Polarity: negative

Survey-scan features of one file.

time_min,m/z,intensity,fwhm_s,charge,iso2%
17.71,913.657,6.7e1,7,-,-
17.71,925.648,6.5e1,4,-,-
17.72,765.614,4.3e2,12,1,28
17.72,134.889,3.6e2,51,-,-
17.72,613.423,1.3e2,6,1,-
17.72,795.606,8.0e1,12,-,-
17.73,782.611,7.9e1,5,-,-
17.73,890.658,7.5e1,5,-,-
17.73,871.654,7.4e1,8,-,-
17.75,197.808,1.2e2,7,-,-
17.76,832.623,9.1e1,5,-,-
17.76,708.528,7.2e1,6,-,-
17.77,859.628,1.4e2,3,-,-
17.77,924.654,9.2e1,9,-,-
17.77,900.659,8.0e1,8,-,-
17.77,263.162,6.8e1,5,-,-
17.77,720.557,8.4e1,5,-,-
17.77,945.677,8.3e1,5,-,-
17.77,681.509,6.8e1,5,-,-
17.78,875.668,1.3e2,30,-,-
17.78,919.679,8.3e1,5,-,-
17.79,901.664,3.5e3,18,1,-
17.79,943.669,1.5e2,12,-,-
17.79,860.629,9.6e1,6,-,-
17.82,139.870,9.4e1,2,-,-
17.82,142.868,8.7e1,2,-,-
17.82,158.931,7.4e1,2,-,-
17.83,174.825,8.0e2,2,-,-
17.83,140.867,3.6e2,2,-,-
17.83,171.837,1.2e2,3,-,-
17.83,173.834,1.2e2,3,-,-
17.83,176.827,2.3e2,2,-,-
17.83,314.732,1.8e2,3,-,-
17.84,125.873,1.9e2,8,-,-
17.84,141.868,1.4e2,2,-,-
17.85,161.847,7.4e1,3,-,-
17.85,163.845,7.4e1,4,-,-
17.85,196.812,7.3e1,4,-,-
17.86,201.802,3.6e2,4,-,-
17.86,158.845,2.1e2,4,-,-
